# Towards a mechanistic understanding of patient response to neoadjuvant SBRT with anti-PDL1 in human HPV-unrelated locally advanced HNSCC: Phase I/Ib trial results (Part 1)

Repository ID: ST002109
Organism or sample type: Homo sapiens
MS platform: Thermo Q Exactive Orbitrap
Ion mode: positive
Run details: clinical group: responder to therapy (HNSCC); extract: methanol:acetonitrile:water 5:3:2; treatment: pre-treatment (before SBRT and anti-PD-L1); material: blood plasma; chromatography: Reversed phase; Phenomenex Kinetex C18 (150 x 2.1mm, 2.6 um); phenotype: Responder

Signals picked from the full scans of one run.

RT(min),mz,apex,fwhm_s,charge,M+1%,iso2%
1.45,128.071,5.4e5,63,-,-,-
1.49,279.159,3.1e5,68,-,-,-
1.50,113.071,3.6e5,68,-,-,-
1.51,199.069,1.2e6,14,1,7,-
1.57,522.089,5.8e5,9,-,-,-
1.57,381.986,3.9e5,15,-,-,-
1.58,177.087,2.5e7,21,1,6,-
1.58,288.004,8.7e5,12,1,9,-
1.58,329.030,4.1e5,10,1,14,-
1.58,88.040,3.4e5,22,-,-,-
1.62,346.009,5.1e6,19,1,12,-
1.62,205.082,1.9e6,17,1,7,-
1.62,236.096,1.7e6,13,-,-,-
1.62,102.055,1.2e6,22,-,-,-
1.62,134.045,5.3e5,20,-,-,-
1.62,176.055,4.1e5,12,-,-,-
1.62,257.074,3.9e5,11,-,-,-
1.62,580.094,3.8e5,10,1,24,-
1.62,344.014,3.4e5,17,1,11,-
1.64,235.092,2.0e7,13,-,-,-
1.64,337.014,3.1e5,12,-,-,-
1.69,331.044,3.7e5,9,-,-,-
1.69,181.072,3.1e5,2,-,-,-
1.70,84.064,8.8e5,7,-,-,-
1.70,84.081,5.2e5,17,-,-,-
1.70,463.130,3.6e5,44,-,-,-
1.70,187.071,8.0e6,10,-,-,-
1.70,295.102,3.7e6,7,-,-,-
1.70,189.087,1.9e6,9,-,-,-
1.70,638.099,1.0e6,10,1,25,-
1.70,371.020,9.1e5,10,-,-,-
1.70,74.097,8.4e5,3,-,-,-
1.70,331.053,7.2e5,10,1,10,-
1.70,116.071,4.7e5,16,-,-,-
1.70,555.176,3.5e5,13,-,-,-
1.71,315.079,1.2e7,10,-,-,-
1.71,159.076,2.5e6,10,-,-,-
1.71,113.060,7.5e5,64,-,-,-
1.71,185.128,5.9e5,2,1,18,-
1.71,585.188,5.8e5,6,1,23,-
1.71,486.187,4.4e5,1,-,-,-
1.71,469.177,4.2e5,9,-,-,-
1.71,217.082,3.9e5,14,-,-,-
1.71,143.081,3.6e5,7,-,-,-
1.71,261.130,3.4e5,2,-,-,-
1.71,239.149,7.8e6,2,1,13,2
1.71,256.175,1.9e6,2,1,10,-
1.71,284.206,1.5e6,2,1,12,-
1.71,123.056,5.3e5,6,-,-,-
1.71,126.055,3.7e5,15,-,-,-
1.72,253.128,4.8e5,2,-,-,-
1.72,114.055,3.2e5,16,-,-,-
1.73,205.097,3.3e7,2,1,12,-
1.73,188.070,3.2e7,2,1,11,-
1.73,172.133,2.9e7,1,1,9,-
1.73,160.060,4.6e6,9,-,-,-
1.73,154.123,2.5e6,1,1,10,-
1.73,132.066,1.6e6,11,-,-,-
1.73,152.071,9.5e5,2,1,8,-
1.73,146.060,9.4e5,2,1,10,-
1.73,159.092,7.8e5,2,-,-,-
1.73,131.082,6.6e5,14,-,-,-
1.73,554.176,6.2e5,57,-,-,-
1.73,261.145,5.3e5,2,-,-,-
1.73,132.081,4.6e5,2,-,-,-
1.73,270.155,4.5e5,2,-,-,-
1.73,144.081,4.2e5,2,-,-,-
1.73,124.039,4.0e5,6,-,-,-
1.73,118.065,3.5e5,2,-,-,-
1.73,520.260,3.4e5,1,-,-,-
1.73,300.201,1.3e7,2,1,14,2
1.73,283.175,8.3e6,2,1,14,-
1.73,328.232,1.9e6,2,1,14,-
1.73,247.092,7.9e5,8,-,-,-
1.73,564.286,7.0e5,2,-,-,-
1.73,305.157,6.7e5,2,-,-,-
1.73,326.280,5.1e5,2,-,-,-
1.74,344.228,2.8e7,2,1,16,2
1.74,327.201,5.2e6,2,1,15,-
1.74,372.259,1.6e6,2,-,-,-
1.74,608.312,1.0e6,2,1,25,-
1.74,314.180,9.8e5,2,-,-,-
1.74,371.101,9.7e5,81,1,29,20
1.74,349.183,6.4e5,2,-,-,-
1.74,628.194,5.9e5,57,1,59,51
1.74,111.040,4.7e5,21,-,-,-
1.74,317.056,4.1e5,10,-,-,-
1.74,296.105,4.1e5,7,-,-,-
1.74,84.045,3.9e5,18,-,-,-
1.74,389.111,3.6e5,68,-,-,-
1.74,161.064,3.2e5,8,-,-,-
1.74,297.154,3.1e5,2,-,-,-
1.74,268.104,3.0e5,24,-,-,-
1.75,293.097,2.1e8,7,1,11,-
1.75,388.254,1.5e7,1,1,18,3
1.75,247.144,2.9e6,1,1,15,-
1.75,119.082,1.4e6,12,1,6,-
1.75,316.083,1.3e6,10,-,-,-
1.75,129.066,1.2e6,10,-,-,-
1.75,74.097,1.2e6,3,-,-,-
1.75,371.227,1.2e6,2,1,20,-
1.75,102.034,1.1e6,7,-,-,-
1.75,271.180,8.6e5,1,1,19,-
1.75,358.207,8.4e5,1,-,-,-
1.75,113.060,7.7e5,4,-,-,-
1.75,416.285,7.0e5,1,-,-,-
1.75,118.050,6.0e5,18,-,-,-
1.75,114.092,5.9e5,6,-,-,-
1.75,246.170,5.5e5,1,-,-,-
1.75,186.539,5.3e5,6,-,-,-
1.75,94.046,4.7e5,6,-,-,-
1.75,182.096,3.6e5,2,-,-,-
1.75,393.209,3.3e5,1,-,-,-
1.75,365.157,3.2e5,1,-,-,-
1.75,432.280,3.9e6,2,1,22,-
1.75,338.150,9.8e5,1,1,23,-
1.75,402.233,3.1e5,1,-,-,-
1.76,476.306,1.3e6,2,1,23,-
1.77,265.118,1.2e6,2,1,17,-
1.77,520.332,5.0e5,2,-,-,-
1.77,201.160,3.4e5,2,-,-,-
1.78,235.180,4.6e5,2,-,-,-
1.78,829.820,3.1e5,2,-,-,-
1.78,737.731,5.5e5,1,-,-,-
1.78,663.958,4.2e5,2,-,-,-
1.78,737.620,4.2e5,1,-,-,-
1.78,737.508,3.3e5,3,-,-,-
1.78,663.857,3.2e5,1,-,-,-
1.79,170.118,1.2e6,2,-,-,-
1.79,188.128,4.1e5,2,-,-,-
1.80,138.055,5.9e5,3,-,-,-
1.80,294.160,5.2e5,3,-,-,-
1.82,84.058,4.9e5,5,-,-,-
1.82,218.211,3.8e5,3,-,-,-
1.82,372.158,3.7e5,2,-,-,-
1.82,240.180,3.7e5,3,-,-,-
1.82,213.142,3.5e5,4,-,-,-
1.83,172.133,1.2e6,2,-,-,-
1.83,109.102,3.1e5,3,-,-,-
1.84,155.107,3.3e5,3,-,-,-
1.85,554.176,5.8e5,11,1,44,-
1.85,122.547,4.7e5,7,-,-,-
1.85,628.194,4.7e5,9,1,54,40
1.87,118.087,1.6e6,7,1,6,-
1.87,84.081,1.5e6,17,-,-,-
1.87,129.066,7.2e5,6,-,-,-
1.87,102.128,6.0e5,11,-,-,-
1.88,520.340,4.3e6,6,1,27,-
1.88,494.324,1.4e6,6,1,28,-
1.88,213.196,1.0e6,4,1,16,-
1.88,246.243,5.4e5,2,1,20,-
1.90,101.071,8.9e5,14,-,-,-
1.90,163.133,3.8e5,3,-,-,-
1.90,522.356,1.5e6,9,-,-,-
1.90,314.232,3.4e5,2,1,15,-
1.91,74.097,4.3e6,10,-,-,-
1.91,114.074,9.0e5,7,-,-,-
1.92,183.078,5.7e5,2,-,-,-
1.92,316.248,6.9e5,2,1,18,-
1.93,83.061,1.1e8,13,1,5,-
1.93,496.339,3.9e7,5,1,27,5
1.93,524.371,5.0e6,8,1,27,-
1.93,544.339,4.4e6,4,1,29,-
1.93,97.077,1.2e6,12,1,7,-
1.93,703.574,9.7e5,8,-,-,-
1.93,84.058,8.9e5,13,-,-,-
1.93,518.321,8.7e5,6,1,23,-
1.93,542.323,4.3e5,4,1,34,-
1.93,523.359,4.0e5,10,-,-,-
1.93,480.344,3.5e5,7,-,-,-
1.93,510.355,3.5e5,7,1,26,-
1.93,482.360,3.0e5,6,1,31,-
1.94,702.562,4.2e5,9,-,-,-
1.94,244.191,4.3e5,2,1,12,-
1.94,226.180,4.1e5,2,1,15,-
1.94,171.149,3.2e5,7,-,-,-
1.97,274.274,1.4e6,2,1,17,-
1.97,241.227,1.3e6,3,1,15,-
1.97,239.118,3.8e5,3,1,16,-
1.97,184.073,1.2e6,8,-,-,-
1.97,186.131,5.2e5,9,1,8,-
1.98,760.584,4.9e6,8,1,47,12
1.98,758.568,2.2e6,8,1,51,-
1.98,786.600,2.2e6,8,1,47,19
1.98,746.569,1.8e6,8,1,50,-
1.98,806.568,1.5e6,8,1,52,-
1.98,782.568,1.3e6,8,1,45,-
1.98,734.568,1.1e6,9,1,47,11
1.98,701.558,1.0e6,9,-,-,-
1.98,774.599,8.8e5,8,1,44,-
1.98,748.583,8.5e5,8,1,44,13
1.98,772.584,8.3e5,8,1,49,-
1.98,732.553,8.2e5,9,1,44,-
1.98,808.583,7.5e5,8,1,45,20
1.98,780.553,6.1e5,8,1,53,-
1.98,720.553,5.6e5,8,1,52,15
1.98,675.543,5.4e5,10,-,-,-
1.98,756.553,4.3e5,8,1,42,-
1.98,704.578,3.9e5,8,1,37,13
1.98,214.180,4.8e5,2,1,15,-
2.00,118.087,3.7e5,3,-,-,-
2.03,546.355,5.5e5,7,1,26,6
2.04,228.196,1.1e6,2,1,13,-
2.04,104.107,8.4e5,2,1,6,-
2.07,450.321,5.5e5,3,1,30,6
2.09,158.154,7.2e5,2,1,9,-
2.09,104.107,5.7e5,4,-,-,-
2.15,415.211,5.3e5,5,1,27,5
2.45,100.040,1.4e6,29,1,5,-
2.45,117.066,7.4e5,35,-,-,-
2.53,324.326,5.8e5,4,1,23,2
2.58,338.341,2.0e6,3,1,23,3
2.74,104.107,3.0e5,5,-,-,-
2.89,256.263,4.9e5,2,1,16,-
2.90,104.107,3.8e5,3,-,-,-
2.91,282.279,2.1e6,3,1,19,2
3.02,104.107,4.0e5,3,-,-,-
3.23,104.107,4.1e5,1,-,-,-
3.39,112.087,4.8e5,16,-,-,-
3.40,161.082,8.6e5,31,-,-,-
3.40,137.082,7.4e5,33,1,7,-
3.40,371.101,4.9e5,34,1,29,-
3.40,134.071,3.7e5,31,1,8,-
3.40,104.107,3.5e5,2,-,-,-
3.40,160.074,3.5e5,31,-,-,-
3.40,175.098,3.2e5,31,1,14,-
3.40,197.103,3.0e5,33,-,-,-
3.41,140.082,9.8e6,75,1,6,-
3.41,100.064,5.2e6,28,-,-,-
3.41,85.040,5.2e6,29,-,-,-
3.41,113.071,4.7e6,39,-,-,-
3.41,72.069,2.6e6,31,1,4,-
3.41,101.071,2.5e6,40,1,5,-
3.41,71.061,1.8e6,42,-,-,-
3.41,68.050,8.4e5,31,-,-,-
3.41,72.045,7.6e5,31,1,4,-
3.41,75.056,5.7e5,55,-,-,-
3.41,166.097,5.1e5,31,-,-,-
3.41,84.045,4.6e5,31,-,-,-
3.41,154.097,3.8e5,34,-,-,-
3.41,223.063,3.8e5,53,1,5,11
3.41,125.071,3.7e5,34,-,-,-
3.41,96.069,3.4e5,28,-,-,-
3.41,107.061,3.2e5,31,-,-,-
3.41,109.076,3.0e5,12,-,-,-
3.41,180.096,3.0e5,31,-,-,-
3.42,284.294,3.4e5,3,1,22,-
3.49,123.056,3.3e5,42,-,-,-
3.50,179.093,3.4e6,34,-,-,-
3.50,135.079,4.4e5,31,-,-,-
3.53,87.092,4.7e5,7,-,-,-
3.53,336.326,4.5e5,2,1,27,-
3.53,104.107,4.1e5,3,-,-,-
3.64,124.087,5.3e6,31,1,7,-
3.64,136.087,8.8e5,31,1,8,-
3.64,149.082,4.2e5,31,-,-,-
3.65,81.045,8.4e6,29,-,-,-
3.65,99.056,5.0e6,28,-,-,-
3.65,163.098,2.7e6,31,1,8,-
3.65,122.072,2.3e6,35,1,7,-
3.65,98.072,1.6e6,31,1,5,-
3.65,124.051,1.4e6,31,1,5,-
3.65,95.061,1.3e6,29,-,-,-
3.65,138.066,1.2e6,31,1,7,-
3.65,96.056,6.8e5,28,-,-,-
3.65,152.082,5.8e5,35,-,-,-
3.65,120.056,5.5e5,31,1,8,-
3.65,108.056,5.0e5,31,-,-,-
3.65,121.064,4.9e5,35,-,-,-
3.65,115.051,4.0e5,31,-,-,-
3.65,80.050,3.3e5,32,-,-,-
3.65,165.077,3.0e5,29,1,10,-
3.65,76.040,2.0e6,10,-,-,-
3.65,97.077,1.1e6,35,1,5,7
3.65,74.061,9.6e5,37,-,-,-
3.65,110.072,8.9e5,35,-,-,-
3.65,69.046,4.1e5,31,1,6,-
3.66,112.087,4.8e5,19,-,-,-
3.66,109.076,3.3e5,14,1,7,-
3.69,82.049,4.3e5,29,-,-,-
3.69,84.056,3.0e5,33,-,-,-
3.69,87.056,3.0e5,35,-,-,-
3.69,85.077,2.3e6,19,-,-,-
3.69,126.103,5.3e5,35,-,-,-
3.69,148.087,4.4e5,29,-,-,-
3.72,111.092,7.1e5,19,-,-,-
3.78,74.097,2.5e6,2,-,-,-
3.78,104.107,1.5e6,2,-,-,-
3.78,105.043,8.9e5,2,-,-,-
3.78,90.977,6.9e5,2,-,-,-
3.78,780.552,6.4e5,2,1,46,-
3.78,89.069,4.1e5,2,-,-,-
3.78,88.113,3.1e5,2,-,-,-
3.79,102.034,1.6e7,3,1,0,2
3.79,122.547,1.0e7,2,-,-,-
3.79,144.982,6.3e6,1,1,4,46
3.79,94.046,5.7e6,2,-,-,-
3.79,167.013,3.2e6,1,1,6,-
3.79,223.988,3.0e6,3,1,3,3
3.79,760.584,2.6e6,6,1,45,12
3.79,758.569,2.5e6,6,1,47,-
3.79,102.128,2.0e6,2,-,-,-
3.79,81.521,1.8e6,2,-,-,-
3.79,102.536,1.4e6,2,-,-,-
3.79,139.018,1.3e6,8,-,-,-
3.79,782.568,1.3e6,5,1,46,-
3.79,123.049,1.2e6,2,-,-,-
3.79,786.600,1.2e6,5,1,50,-
3.79,151.035,1.1e6,1,-,-,-
3.79,746.569,9.6e5,6,1,45,-
3.79,123.041,9.5e5,2,1,12,14
3.79,114.559,9.0e5,2,-,-,-
3.79,95.044,8.6e5,2,-,-,-
3.79,208.039,8.5e5,1,-,-,-
3.79,129.066,7.6e5,2,-,-,-
3.79,806.569,7.5e5,5,1,53,-
3.79,90.527,7.3e5,9,-,-,-
3.79,164.067,7.0e5,2,1,12,16
3.79,542.321,6.6e5,2,1,30,-
3.79,94.546,6.5e5,2,-,-,-
3.79,734.569,5.5e5,5,-,-,-
3.79,125.986,5.4e5,1,-,-,-
3.79,73.533,5.2e5,2,-,-,-
3.79,178.991,5.1e5,3,-,-,-
3.79,808.583,4.9e5,4,1,43,23
3.79,94.547,4.9e5,2,-,-,-
3.79,748.583,4.6e5,6,-,-,-
3.79,774.599,4.4e5,6,1,50,-
3.79,772.584,4.3e5,6,1,48,-
3.79,544.339,4.1e5,6,-,-,-
3.79,130.159,3.6e5,1,-,-,-
3.79,97.992,3.4e5,12,-,-,-
3.80,111.040,2.8e6,6,-,-,-
3.80,279.647,8.4e5,2,2,32,-
3.80,118.050,5.0e5,3,-,-,-
3.80,147.076,3.7e5,2,-,-,-
3.81,520.340,7.4e6,5,1,29,-
3.81,522.356,3.4e6,5,1,29,-
3.81,119.082,1.8e6,9,-,-,-
3.81,130.522,1.2e6,6,-,-,-
3.81,184.073,9.8e5,3,-,-,-
3.81,108.023,9.8e5,5,-,-,-
3.81,703.574,7.9e5,5,1,51,18
3.81,84.058,6.2e5,3,-,-,-
3.81,701.558,4.3e5,6,-,-,-
3.81,138.055,3.9e5,1,-,-,-
3.81,140.951,3.6e5,7,-,-,-
3.81,468.308,3.3e5,3,1,21,-
3.83,84.081,2.7e6,14,1,7,-
3.83,482.324,3.1e5,4,1,23,-
3.84,174.012,6.3e5,10,-,-,-
3.84,149.988,6.1e5,7,-,-,-
3.84,691.011,4.9e5,3,1,30,-
3.85,97.077,7.9e5,15,-,-,-
3.85,83.061,7.9e7,14,1,5,-
3.85,367.991,6.6e5,5,1,13,-
3.86,524.371,3.0e6,6,1,32,6
3.86,74.097,2.1e6,8,-,-,-
3.86,342.015,1.8e6,15,-,-,-
3.86,110.020,1.6e6,7,-,-,-
3.86,496.339,1.6e6,8,1,32,-
3.86,167.998,1.6e6,15,1,4,-
3.86,205.082,1.5e6,16,1,6,-
3.86,195.993,1.1e6,17,-,-,-
3.86,111.021,1.1e6,6,-,-,-
3.86,378.041,6.9e5,6,1,14,8
3.86,194.525,6.0e5,5,-,-,-
3.86,131.534,5.4e5,7,-,-,-
3.86,337.014,4.9e5,8,1,15,-
3.86,568.339,4.3e5,4,1,29,-
3.86,112.018,4.2e5,9,-,-,-
3.88,109.522,2.2e6,10,-,-,-
3.88,369.351,5.2e5,6,1,30,-
3.88,512.334,3.6e5,2,1,27,-
3.89,102.055,1.2e6,17,-,-,-
3.89,371.020,8.2e5,7,1,17,-
3.89,153.993,7.4e5,10,-,-,-
3.89,343.017,3.2e5,13,-,-,-
3.89,84.058,6.1e5,12,-,-,-
3.92,111.021,7.3e5,5,-,-,-
3.94,177.087,1.9e7,16,1,7,1
3.94,187.071,5.0e6,12,1,8,-
3.94,317.056,1.6e6,11,1,13,-
3.94,159.076,1.5e6,12,1,8,-
3.94,129.066,6.8e5,11,-,-,-
3.94,104.107,6.5e5,1,-,-,-
4.00,186.539,1.1e6,21,-,-,-
4.00,522.089,4.7e5,8,1,20,-
4.00,181.988,3.4e5,9,-,-,-
4.00,194.027,3.1e5,7,-,-,-
4.01,110.020,6.2e5,4,-,-,-
4.01,113.060,3.7e5,10,-,-,-
4.02,134.045,5.4e5,15,-,-,-
4.02,131.082,3.8e5,26,-,-,-
4.02,329.030,5.6e5,9,1,13,-
4.03,580.094,4.3e5,11,1,23,-
4.03,293.097,2.0e8,23,1,11,2
4.03,235.092,1.6e7,24,1,8,-
4.03,132.066,1.7e6,20,-,-,-
4.03,161.064,3.6e5,20,-,-,-
